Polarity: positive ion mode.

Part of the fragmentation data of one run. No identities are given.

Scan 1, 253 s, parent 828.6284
199.134; 165 | 216.920; 224 | 226.954; 999 | 271.092; 191 | 282.207; 191 | 288.921; 389 | 294.920; 183 | 371.164; 168 | 430.915; 191 | 448.908; 168 | 482.849; 168 | 566.411; 288 | 672.819; 243 | 692.598; 352 | 692.612; 243 | 693.622; 341 | 696.836; 161 | 703.939; 168.

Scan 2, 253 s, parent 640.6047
200.950; 236 | 226.950; 835 | 228.949; 190 | 242.925; 223 | 256.956; 190 | 264.271; 620 | 265.272; 303 | 269.955; 211 | 272.945; 211 | 282.278; 999 | 300.292; 232 | 300.311; 232 | 318.311; 198 | 416.848; 177 | 532.830; 169 | 570.883; 215 | 572.041; 177 | 622.622; 518.

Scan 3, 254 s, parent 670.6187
226.952; 999 | 242.928; 197 | 262.923; 379 | 264.260; 254 | 265.261; 153 | 277.122; 153 | 282.278; 479 | 283.275; 250 | 288.917; 177 | 294.882; 193 | 294.982; 205 | 314.309; 149 | 330.899; 153 | 371.887; 189 | 398.898; 218 | 441.254; 157 | 652.628; 411 | 653.635; 270.

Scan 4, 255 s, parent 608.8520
198.962; 204 | 200.950; 310 | 226.952; 999 | 260.921; 170 | 278.898; 298 | 288.912; 200 | 292.097; 162 | 294.937; 323 | 304.899; 200 | 311.922; 196 | 336.930; 527 | 353.833; 162 | 362.928; 230 | 404.916; 251 | 420.993; 259 | 472.906; 455 | 540.820; 191 | 569.379; 272.

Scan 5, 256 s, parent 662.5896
198.950; 195 | 200.950; 323 | 216.922; 400 | 220.943; 218 | 226.949; 999 | 226.976; 195 | 284.709; 191 | 288.920; 381 | 296.963; 241 | 323.239; 195 | 374.925; 164 | 438.817; 195 | 479.236; 254 | 513.799; 195 | 518.841; 209 | 553.902; 223 | 592.909; 186 | 656.440; 168.

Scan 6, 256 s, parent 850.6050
198.957; 91 | 226.950; 999 | 430.908; 93 | 543.854; 84 | 562.761; 77 | 570.856; 77 | 645.591; 161 | 650.865; 118 | 667.567; 229 | 668.591; 102 | 670.334; 79 | 703.491; 84 | 707.854; 88 | 745.443; 91 | 754.300; 86 | 791.549; 91 | 798.481; 84 | 847.697; 97.

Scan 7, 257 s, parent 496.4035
225.053; 194 | 226.933; 102 | 226.954; 999 | 243.150; 105 | 283.179; 976 | 294.049; 97 | 304.947; 102 | 313.908; 182 | 314.872; 100 | 359.961; 117 | 362.919; 222 | 373.796; 102 | 381.899; 168 | 401.912; 131 | 423.843; 102 | 446.204; 108 | 452.730; 111 | 494.566; 148.

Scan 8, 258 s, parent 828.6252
198.954; 283 | 216.920; 349 | 226.952; 999 | 226.989; 195 | 288.873; 143 | 422.881; 283 | 429.875; 136 | 502.338; 180 | 533.190; 129 | 548.415; 268 | 601.759; 136 | 632.841; 154 | 645.580; 151 | 692.754; 206 | 714.987; 132 | 782.552; 143 | 808.866; 140 | 826.779; 136.

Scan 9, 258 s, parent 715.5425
226.951; 507 | 242.928; 66 | 243.945; 76 | 294.936; 66 | 302.888; 74 | 303.230; 999 | 303.252; 62 | 304.233; 112 | 304.247; 74 | 310.921; 48 | 329.237; 61 | 378.323; 54 | 381.055; 52 | 427.129; 50 | 435.317; 113 | 442.863; 125 | 443.930; 57 | 576.831; 54.

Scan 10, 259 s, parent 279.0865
195.999; 109 | 196.923; 72 | 199.101; 97 | 201.046; 999 | 202.999; 78 | 203.076; 75 | 204.157; 75 | 205.020; 111 | 206.957; 67 | 217.011; 70 | 218.041; 86 | 219.058; 303 | 220.038; 84 | 220.066; 125 | 236.039; 106 | 241.967; 78 | 250.172; 67 | 250.919; 67.

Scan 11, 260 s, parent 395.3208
195.116; 999 | 195.129; 835 | 196.123; 279 | 198.954; 284 | 209.136; 218 | 211.149; 333 | 251.177; 297 | 253.191; 714 | 262.927; 284 | 269.188; 642 | 293.227; 448 | 311.234; 291 | 317.892; 212 | 328.980; 212 | 335.192; 387 | 337.185; 333 | 377.327; 654 | 393.266; 218.

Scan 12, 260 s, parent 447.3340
212.051; 214 | 217.049; 208 | 221.936; 227 | 225.055; 201 | 226.955; 999 | 242.921; 480 | 276.875; 195 | 283.973; 221 | 299.871; 195 | 302.855; 214 | 310.927; 221 | 312.898; 221 | 326.943; 214 | 331.255; 188 | 340.827; 208 | 372.939; 195 | 424.237; 201 | 428.723; 234.

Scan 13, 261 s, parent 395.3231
195.124; 999 | 197.131; 374 | 198.954; 268 | 207.087; 138 | 211.149; 288 | 251.178; 300 | 253.198; 183 | 262.920; 195 | 269.195; 309 | 293.233; 175 | 324.203; 171 | 325.255; 256 | 329.235; 183 | 330.240; 138 | 341.189; 138 | 366.138; 146 | 377.319; 593 | 393.297; 195.

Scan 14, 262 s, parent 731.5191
198.957; 237 | 199.100; 145 | 200.983; 139 | 210.976; 145 | 216.921; 332 | 226.949; 999 | 226.957; 768 | 226.973; 213 | 232.911; 160 | 242.922; 157 | 243.937; 139 | 256.962; 172 | 319.210; 347 | 364.945; 151 | 451.300; 225 | 528.865; 172 | 713.533; 145 | 729.552; 507.

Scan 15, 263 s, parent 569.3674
198.957; 120 | 221.142; 95 | 226.952; 999 | 260.924; 84 | 270.954; 172 | 288.914; 120 | 288.925; 107 | 300.895; 95 | 308.936; 139 | 320.930; 99 | 362.920; 166 | 371.224; 974 | 376.917; 198 | 389.088; 97 | 434.917; 133 | 457.256; 105 | 498.825; 95 | 504.850; 84.

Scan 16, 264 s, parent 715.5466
198.958; 22 | 226.953; 113 | 242.928; 20 | 284.992; 20 | 303.229; 999 | 304.234; 163 | 305.238; 27 | 377.319; 107 | 378.323; 78 | 379.332; 49 | 397.338; 23 | 417.318; 31 | 417.325; 31 | 420.882; 27 | 435.324; 88.

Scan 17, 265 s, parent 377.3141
194.935; 450 | 208.879; 862 | 213.185; 387 | 215.923; 387 | 224.925; 400 | 226.890; 574 | 226.975; 387 | 253.189; 437 | 256.887; 400 | 270.997; 375 | 277.186; 425 | 296.943; 387 | 319.955; 587 | 322.957; 999 | 337.977; 699 | 341.308; 437 | 347.215; 512 | 361.909; 375.

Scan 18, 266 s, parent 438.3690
218.952; 52 | 232.903; 149 | 232.916; 107 | 239.147; 999 | 239.192; 84 | 244.944; 108 | 261.912; 50 | 300.899; 155 | 301.203; 50 | 312.939; 54 | 351.923; 48 | 363.927; 52 | 370.975; 51 | 371.154; 117 | 385.888; 54 | 392.905; 67 | 392.924; 65 | 436.228; 72.

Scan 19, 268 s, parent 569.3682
216.920; 164 | 220.930; 205 | 226.951; 999 | 226.982; 119 | 242.917; 320 | 288.921; 208 | 288.933; 239 | 362.922; 280 | 362.936; 379 | 371.232; 764 | 391.904; 123 | 404.933; 136 | 412.948; 170 | 431.888; 126 | 453.861; 164 | 504.885; 133 | 536.858; 153 | 566.621; 126.

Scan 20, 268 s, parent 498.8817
219.879; 82 | 226.951; 999 | 226.975; 76 | 226.989; 103 | 263.905; 64 | 268.902; 92 | 274.943; 84 | 283.174; 140 | 283.184; 98 | 284.177; 92 | 302.922; 61 | 307.954; 63 | 318.982; 63 | 333.941; 61 | 362.920; 97 | 428.885; 63 | 430.838; 212 | 471.990; 88.

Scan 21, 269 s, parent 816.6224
226.951; 999 | 256.964; 127 | 267.924; 138 | 272.937; 107 | 272.942; 155 | 284.977; 116 | 288.922; 208 | 294.934; 99 | 359.951; 90 | 430.915; 88 | 477.897; 110 | 483.800; 120 | 555.849; 101 | 641.752; 90 | 664.818; 107 | 814.606; 195 | 814.638; 309 | 816.633; 582.

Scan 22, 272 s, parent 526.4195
226.951; 999 | 226.988; 205 | 228.979; 193 | 241.858; 137 | 256.958; 310 | 257.248; 141 | 265.182; 137 | 288.928; 197 | 304.898; 234 | 327.204; 644 | 328.227; 157 | 364.950; 181 | 391.920; 141 | 410.865; 205 | 411.872; 210 | 464.110; 153 | 467.797; 137 | 469.327; 298.

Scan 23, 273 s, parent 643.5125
200.953; 207 | 220.934; 225 | 226.951; 999 | 226.972; 252 | 232.908; 216 | 242.927; 207 | 288.921; 207 | 304.899; 212 | 308.886; 207 | 335.900; 198 | 336.921; 207 | 341.312; 221 | 360.874; 198 | 371.164; 306 | 424.898; 320 | 447.902; 230 | 505.142; 194 | 579.296; 185.

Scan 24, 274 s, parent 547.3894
211.026; 70 | 220.934; 45 | 226.952; 198 | 242.928; 64 | 246.943; 52 | 262.938; 50 | 288.938; 49 | 304.791; 46 | 305.140; 999 | 306.142; 238 | 323.147; 200 | 323.171; 50 | 336.786; 44 | 381.798; 43 | 408.938; 47 | 471.791; 50 | 479.240; 69 | 489.810; 98.

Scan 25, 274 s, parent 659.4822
213.123; 244 | 226.954; 999 | 232.980; 220 | 254.972; 262 | 256.960; 303 | 281.913; 357 | 296.973; 297 | 312.987; 208 | 317.984; 208 | 336.921; 226 | 353.965; 214 | 422.885; 291 | 428.902; 274 | 493.139; 208 | 538.815; 202 | 567.000; 214 | 589.445; 238 | 656.373; 256.

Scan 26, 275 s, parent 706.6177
198.954; 145 | 226.952; 999 | 227.946; 177 | 242.929; 138 | 284.958; 248 | 288.920; 159 | 363.308; 170 | 377.327; 230 | 391.291; 535 | 409.318; 351 | 410.990; 128 | 423.922; 159 | 430.917; 188 | 442.728; 135 | 446.891; 195 | 533.958; 128 | 592.868; 159 | 626.687; 152.

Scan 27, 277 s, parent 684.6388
198.953; 167 | 226.947; 377 | 280.301; 169 | 284.959; 127 | 288.927; 148 | 292.295; 632 | 293.285; 157 | 293.298; 227 | 300.285; 183 | 310.310; 999 | 310.337; 180 | 311.321; 238 | 328.322; 868 | 435.812; 148 | 648.630; 167 | 649.647; 132 | 666.632; 687 | 667.640; 275.

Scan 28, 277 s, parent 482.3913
198.955; 128 | 200.963; 99 | 226.947; 272 | 226.958; 176 | 232.911; 115 | 262.921; 133 | 272.907; 157 | 278.904; 168 | 282.973; 85 | 283.173; 999 | 284.177; 123 | 286.923; 120 | 288.923; 160 | 321.883; 130 | 357.829; 91 | 381.794; 149 | 394.916; 93 | 452.831; 93.

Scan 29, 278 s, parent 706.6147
220.935; 110 | 226.951; 999 | 288.906; 126 | 288.922; 174 | 362.925; 184 | 375.005; 134 | 406.805; 103 | 409.880; 142 | 410.922; 105 | 430.920; 131 | 485.405; 103 | 521.842; 126 | 522.864; 192 | 614.526; 121 | 636.796; 108 | 642.749; 105 | 688.616; 110 | 704.557; 126.

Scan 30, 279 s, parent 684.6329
226.953; 234 | 280.297; 122 | 280.310; 97 | 282.281; 232 | 284.957; 101 | 292.301; 288 | 293.282; 212 | 293.301; 109 | 300.286; 108 | 310.310; 999 | 311.314; 160 | 328.322; 334 | 346.331; 115 | 428.383; 77 | 648.643; 84 | 666.650; 551 | 667.639; 270 | 668.642; 79.

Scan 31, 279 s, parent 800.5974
219.176; 26 | 226.951; 140 | 226.971; 26 | 245.226; 23 | 263.235; 63 | 306.277; 81 | 307.284; 29 | 323.334; 26 | 337.269; 45 | 366.371; 27 | 397.373; 30 | 659.599; 999 | 659.644; 85 | 660.603; 405 | 661.607; 118 | 661.641; 39 | 662.604; 37 | 687.637; 49.

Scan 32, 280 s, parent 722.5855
198.946; 196 | 198.956; 250 | 218.918; 145 | 226.952; 999 | 226.975; 202 | 226.989; 145 | 242.924; 145 | 288.924; 206 | 394.849; 149 | 409.309; 392 | 410.311; 335 | 427.321; 462 | 427.337; 190 | 427.352; 145 | 450.895; 183 | 540.881; 158 | 556.858; 152 | 575.503; 149.

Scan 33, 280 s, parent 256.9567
195.159; 315 | 204.925; 815 | 209.039; 684 | 209.157; 999 | 209.179; 237 | 215.038; 473 | 220.222; 605 | 242.814; 394 | 255.009; 605 | 255.219; 710.

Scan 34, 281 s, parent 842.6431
198.958; 103 | 218.922; 125 | 226.950; 999 | 288.915; 105 | 362.925; 136 | 388.907; 101 | 464.826; 111 | 490.877; 99 | 498.832; 97 | 504.247; 259 | 580.443; 382 | 592.846; 95 | 706.620; 613 | 706.639; 667 | 706.695; 117 | 707.634; 516 | 708.658; 132 | 782.674; 103.

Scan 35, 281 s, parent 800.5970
198.952; 20 | 200.950; 31 | 226.950; 87 | 263.237; 40 | 294.936; 21 | 306.278; 80 | 306.301; 21 | 319.265; 23 | 323.333; 36 | 337.274; 71 | 366.375; 21 | 659.598; 999 | 660.600; 484 | 660.680; 23 | 660.701; 24 | 661.607; 101 | 662.608; 24 | 687.629; 25.

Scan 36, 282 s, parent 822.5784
226.952; 999 | 263.234; 129 | 288.922; 190 | 378.900; 129 | 388.884; 134 | 404.910; 145 | 439.228; 131 | 592.898; 123 | 659.585; 455 | 659.591; 608 | 659.619; 230 | 660.583; 295 | 660.602; 147 | 681.588; 838 | 682.589; 397 | 706.638; 212 | 779.549; 204 | 794.778; 139.

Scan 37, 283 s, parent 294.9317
194.954; 216 | 203.074; 155 | 203.936; 189 | 209.892; 182 | 223.019; 155 | 224.131; 169 | 224.147; 149 | 225.049; 547 | 226.950; 999 | 226.989; 169 | 233.155; 182 | 239.126; 189 | 248.886; 162 | 262.073; 175 | 264.906; 175 | 266.155; 182 | 270.229; 162 | 277.224; 182.

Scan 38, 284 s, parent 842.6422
226.951; 999 | 562.418; 334 | 580.439; 593 | 659.595; 274 | 706.634; 914 | 706.676; 279 | 707.628; 705.

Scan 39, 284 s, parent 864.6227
226.952; 460 | 284.963; 59 | 294.943; 57 | 362.924; 59 | 430.917; 122 | 465.261; 75 | 468.915; 52 | 659.593; 492 | 659.628; 149 | 660.595; 172 | 661.606; 62 | 681.541; 101 | 681.576; 999 | 682.584; 385 | 682.625; 60 | 683.570; 83 | 805.571; 398 | 806.588; 151.

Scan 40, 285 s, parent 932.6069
226.950; 690 | 310.912; 86 | 362.922; 125 | 659.597; 137 | 660.607; 84 | 681.584; 407 | 682.582; 214 | 706.629; 130 | 805.570; 665 | 806.539; 150 | 806.570; 151 | 806.591; 156 | 807.582; 146 | 844.577; 130 | 864.644; 999 | 865.647; 550 | 866.654; 175 | 926.810; 79.

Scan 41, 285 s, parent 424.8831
194.937; 197 | 195.120; 182 | 220.937; 523 | 226.953; 135 | 239.139; 507 | 239.149; 995 | 240.145; 132 | 241.140; 124 | 245.115; 318 | 288.924; 999 | 300.935; 132 | 331.913; 201 | 331.917; 260 | 344.127; 143 | 349.908; 194 | 355.853; 287 | 387.303; 128 | 422.112; 132.

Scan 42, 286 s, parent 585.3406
198.963; 164 | 216.921; 169 | 226.953; 999 | 236.913; 232 | 242.925; 372 | 268.955; 183 | 284.955; 251 | 304.966; 294 | 314.929; 362 | 353.957; 193 | 362.926; 227 | 363.008; 169 | 378.920; 212 | 382.934; 193 | 398.903; 232 | 476.211; 193 | 504.899; 179 | 514.820; 198.

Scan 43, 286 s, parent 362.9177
198.122; 199 | 198.898; 175 | 213.161; 175 | 217.882; 180 | 225.048; 229 | 226.951; 999 | 230.903; 187 | 244.903; 367 | 263.875; 205 | 266.890; 175 | 267.898; 283 | 276.872; 343 | 276.967; 223 | 294.877; 313 | 316.876; 319 | 323.983; 301 | 334.862; 193 | 346.277; 180.

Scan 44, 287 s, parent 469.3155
195.121; 212 | 200.951; 234 | 232.908; 165 | 262.923; 251 | 275.273; 129 | 282.880; 122 | 283.156; 176 | 283.175; 999 | 283.195; 129 | 284.179; 147 | 286.943; 176 | 329.179; 147 | 330.912; 162 | 331.924; 133 | 337.194; 140 | 353.890; 126 | 422.936; 126 | 440.996; 162.

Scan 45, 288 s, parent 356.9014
199.944; 103 | 203.908; 115 | 205.195; 107 | 209.225; 107 | 220.050; 123 | 220.918; 247 | 220.933; 999 | 229.904; 132 | 236.880; 119 | 241.014; 107 | 242.006; 148 | 242.115; 119 | 275.206; 107 | 286.926; 140 | 295.166; 127 | 296.190; 115 | 315.160; 136 | 338.345; 111.

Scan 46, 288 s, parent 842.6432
226.949; 999 | 362.920; 282 | 397.377; 188 | 502.326; 256 | 580.430; 801 | 659.595; 261 | 706.638; 159.

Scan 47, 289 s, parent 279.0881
194.996; 194 | 196.003; 103 | 197.121; 103 | 201.034; 254 | 201.048; 999 | 201.091; 103 | 203.003; 539 | 211.129; 115 | 214.993; 103 | 217.157; 119 | 219.058; 611 | 219.174; 107 | 220.054; 99 | 221.025; 111 | 223.031; 230 | 238.040; 107 | 259.204; 107 | 277.183; 103.

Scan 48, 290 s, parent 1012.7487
226.952; 999 | 242.934; 134 | 244.998; 174 | 284.956; 183 | 288.920; 233 | 294.940; 134 | 362.933; 128 | 371.164; 124 | 409.133; 111 | 479.236; 111 | 484.849; 124 | 521.397; 128 | 616.875; 128 | 655.177; 111 | 700.980; 118 | 715.560; 121 | 864.659; 219 | 865.654; 115.

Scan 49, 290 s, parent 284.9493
208.977; 906 | 214.939; 767 | 216.925; 999 | 217.079; 813 | 218.020; 697 | 218.916; 790 | 220.097; 627 | 228.986; 767 | 245.977; 581 | 246.162; 651 | 250.189; 604 | 251.251; 651 | 253.126; 721 | 257.248; 581 | 267.233; 581 | 283.112; 581 | 283.130; 883 | 283.204; 976.

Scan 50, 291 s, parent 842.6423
216.923; 238 | 220.925; 147 | 226.952; 999 | 514.867; 122 | 580.432; 565 | 580.465; 142 | 581.437; 188 | 660.576; 145.

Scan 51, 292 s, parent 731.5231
198.957; 164 | 198.978; 126 | 226.950; 999 | 238.082; 148 | 288.927; 171 | 362.920; 155 | 362.935; 129 | 394.311; 148 | 433.306; 222 | 437.185; 135 | 639.848; 145 | 668.771; 190 | 713.546; 651 | 714.531; 258 | 714.555; 596 | 714.571; 451 | 729.523; 181 | 729.587; 155.

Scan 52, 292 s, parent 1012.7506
226.951; 999 | 242.923; 139 | 250.175; 102 | 288.923; 248 | 320.863; 97 | 356.905; 131 | 410.917; 121 | 420.879; 178 | 488.856; 116 | 528.918; 94 | 554.900; 129 | 567.845; 116 | 575.500; 109 | 627.010; 92 | 864.646; 94 | 886.353; 97 | 891.668; 109 | 1010.680; 116.

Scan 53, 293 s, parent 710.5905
198.956; 31 | 199.141; 31 | 226.950; 116 | 270.984; 28 | 271.201; 29 | 362.923; 31 | 377.320; 999 | 377.353; 113 | 378.324; 269 | 379.324; 82 | 379.349; 29 | 395.330; 89 | 395.346; 46 | 397.338; 70 | 424.898; 29 | 457.973; 37 | 544.960; 31 | 707.622; 34.

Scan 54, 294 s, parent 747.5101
198.959; 114 | 200.951; 186 | 226.950; 999 | 232.902; 158 | 242.921; 156 | 284.953; 96 | 295.978; 98 | 306.888; 76 | 312.983; 98 | 334.936; 84 | 341.939; 128 | 362.932; 80 | 410.944; 78 | 571.381; 78 | 615.862; 78 | 636.837; 86 | 708.817; 78 | 720.166; 96.

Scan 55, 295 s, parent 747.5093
198.952; 72 | 200.951; 103 | 216.931; 114 | 225.055; 69 | 226.952; 999 | 270.981; 117 | 279.832; 60 | 300.900; 69 | 310.910; 97 | 338.942; 74 | 345.941; 66 | 435.963; 80 | 492.879; 62 | 568.656; 74 | 569.393; 95 | 612.869; 80 | 612.897; 77 | 675.861; 60.

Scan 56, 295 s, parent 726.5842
198.953; 84 | 226.952; 264 | 251.179; 219 | 288.923; 58 | 375.305; 999 | 376.307; 371 | 377.324; 241 | 377.359; 62 | 393.309; 312 | 393.329; 168 | 394.319; 113 | 394.338; 59 | 655.540; 141 | 655.559; 142 | 656.533; 67 | 656.550; 97 | 673.557; 67 | 713.546; 98.

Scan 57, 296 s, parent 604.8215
198.951; 314 | 220.934; 380 | 226.955; 999 | 226.983; 284 | 262.918; 482 | 287.874; 233 | 288.928; 228 | 292.944; 243 | 305.923; 228 | 336.803; 279 | 366.916; 269 | 378.901; 269 | 398.897; 563 | 398.903; 416 | 507.839; 238 | 536.850; 472 | 536.893; 304 | 538.859; 218.

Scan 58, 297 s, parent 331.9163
194.922; 215 | 194.935; 999 | 195.930; 223 | 196.917; 256 | 201.033; 264 | 203.056; 223 | 212.163; 206 | 223.204; 264 | 231.206; 223 | 234.912; 190 | 239.078; 206 | 261.189; 264 | 264.918; 248 | 273.974; 215 | 278.267; 248 | 279.902; 248 | 289.051; 314 | 299.221; 454.

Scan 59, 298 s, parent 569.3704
226.951; 999 | 227.952; 178 | 242.926; 157 | 256.964; 141 | 270.963; 129 | 288.928; 163 | 362.926; 274 | 371.228; 458 | 372.237; 181 | 372.897; 126 | 408.927; 187 | 430.910; 157 | 453.887; 129 | 489.821; 132 | 492.933; 123 | 500.170; 129 | 504.857; 187 | 536.828; 132.

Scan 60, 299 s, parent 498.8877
216.924; 72 | 225.055; 89 | 226.951; 999 | 244.888; 45 | 265.938; 50 | 269.152; 54 | 283.169; 58 | 288.921; 82 | 294.947; 110 | 322.957; 62 | 332.926; 65 | 362.925; 134 | 387.990; 57 | 390.848; 48 | 405.869; 64 | 424.957; 77 | 430.843; 109 | 473.413; 54.

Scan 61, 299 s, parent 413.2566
204.952; 666 | 206.894; 588 | 220.941; 725 | 226.957; 901 | 231.098; 921 | 262.914; 960 | 271.925; 647 | 274.945; 999 | 275.862; 607 | 293.868; 666 | 300.892; 607 | 311.043; 607 | 323.891; 784 | 335.899; 607 | 342.950; 607 | 345.057; 784 | 384.926; 607 | 396.420; 686.

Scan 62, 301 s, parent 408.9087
195.124; 999 | 196.134; 143 | 210.052; 134 | 210.917; 194 | 215.132; 148 | 244.917; 166 | 246.946; 134 | 253.861; 148 | 268.980; 139 | 272.944; 194 | 284.897; 185 | 286.893; 180 | 296.936; 190 | 302.874; 134 | 312.919; 134 | 322.952; 231 | 356.889; 134 | 389.293; 153.

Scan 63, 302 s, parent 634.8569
198.956; 97 | 226.953; 999 | 267.928; 110 | 269.957; 154 | 270.985; 141 | 282.905; 154 | 288.927; 128 | 294.937; 169 | 362.928; 218 | 363.930; 146 | 370.847; 100 | 379.899; 123 | 418.884; 102 | 430.919; 190 | 447.860; 110 | 455.837; 100 | 500.904; 128 | 627.361; 100.

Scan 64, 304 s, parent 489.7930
194.997; 268 | 200.952; 425 | 208.100; 283 | 216.923; 261 | 221.155; 253 | 226.960; 999 | 267.924; 253 | 281.970; 261 | 284.954; 350 | 284.985; 365 | 286.929; 253 | 288.918; 686 | 317.960; 268 | 331.928; 328 | 383.794; 373 | 439.059; 313 | 471.800; 358 | 487.393; 298.

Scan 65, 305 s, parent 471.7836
200.953; 723 | 226.951; 473 | 227.164; 175 | 243.940; 282 | 250.893; 234 | 251.084; 181 | 268.889; 202 | 288.919; 175 | 294.921; 404 | 305.923; 255 | 338.884; 213 | 338.902; 223 | 369.235; 181 | 413.252; 287 | 413.278; 308 | 435.322; 175 | 445.858; 181 | 469.326; 999.

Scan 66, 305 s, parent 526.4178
221.141; 155 | 226.950; 411 | 242.931; 152 | 275.887; 166 | 288.915; 101 | 326.814; 115 | 327.201; 999 | 328.203; 318 | 334.865; 152 | 334.929; 149 | 401.911; 132 | 412.882; 110 | 435.908; 172 | 448.921; 101 | 465.819; 104 | 504.868; 158 | 523.607; 228 | 526.418; 135.

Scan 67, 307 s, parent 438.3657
226.953; 129 | 232.897; 129 | 232.902; 217 | 232.910; 221 | 234.926; 163 | 235.125; 133 | 239.148; 999 | 239.153; 914 | 239.194; 122 | 242.916; 119 | 249.901; 126 | 259.904; 112 | 288.921; 156 | 301.860; 116 | 322.886; 251 | 391.044; 116 | 414.897; 116 | 424.745; 122.

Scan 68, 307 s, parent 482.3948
198.957; 188 | 221.132; 79 | 226.955; 492 | 278.920; 96 | 283.180; 999 | 284.175; 99 | 296.909; 81 | 330.860; 79 | 347.073; 81 | 366.962; 79 | 371.158; 96 | 373.039; 79 | 379.915; 79 | 405.938; 81 | 414.859; 84 | 434.109; 84 | 439.789; 91 | 453.887; 89.

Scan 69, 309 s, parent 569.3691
198.954; 124 | 200.955; 205 | 226.951; 695 | 242.925; 141 | 270.950; 119 | 288.926; 122 | 300.888; 192 | 304.883; 146 | 362.862; 115 | 362.930; 443 | 363.930; 139 | 368.872; 105 | 371.229; 270 | 408.983; 146 | 434.866; 197 | 436.838; 102 | 455.835; 156 | 569.376; 999.

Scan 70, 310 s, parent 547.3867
198.956; 77 | 211.025; 68 | 226.951; 259 | 288.915; 83 | 304.989; 59 | 305.138; 999 | 306.137; 240 | 307.144; 59 | 323.148; 457 | 323.177; 92 | 324.152; 123 | 336.807; 94 | 342.954; 68 | 354.812; 83 | 356.878; 63 | 410.916; 57 | 471.797; 104 | 479.941; 55.

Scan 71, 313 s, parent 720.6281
198.960; 185 | 200.952; 386 | 213.154; 122 | 226.952; 999 | 226.965; 399 | 246.938; 218 | 272.941; 277 | 284.709; 138 | 306.941; 171 | 310.922; 168 | 362.922; 135 | 378.903; 241 | 405.943; 254 | 418.883; 148 | 471.834; 185 | 513.822; 191 | 514.900; 165 | 582.908; 185.

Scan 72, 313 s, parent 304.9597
195.136; 245 | 197.893; 195 | 208.135; 178 | 211.020; 237 | 212.225; 245 | 215.011; 127 | 218.864; 195 | 219.861; 296 | 223.099; 229 | 230.157; 254 | 230.887; 220 | 242.973; 212 | 245.115; 999 | 245.135; 169 | 254.164; 279 | 256.066; 186 | 263.172; 195 | 303.164; 313.

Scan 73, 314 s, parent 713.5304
225.056; 43 | 226.952; 264 | 267.921; 38 | 294.932; 35 | 303.230; 999 | 303.281; 42 | 304.236; 93 | 384.860; 30 | 384.911; 32 | 433.307; 503 | 433.337; 35 | 433.354; 44 | 434.309; 196 | 434.328; 99 | 474.330; 39 | 479.910; 38 | 683.308; 32 | 695.537; 30.

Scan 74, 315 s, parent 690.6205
198.953; 241 | 226.899; 190 | 226.955; 999 | 245.152; 109 | 246.946; 112 | 282.914; 109 | 322.953; 118 | 336.014; 154 | 347.777; 124 | 380.920; 145 | 404.908; 124 | 420.877; 124 | 430.918; 136 | 432.842; 118 | 438.940; 109 | 439.886; 157 | 458.034; 121 | 554.961; 130.
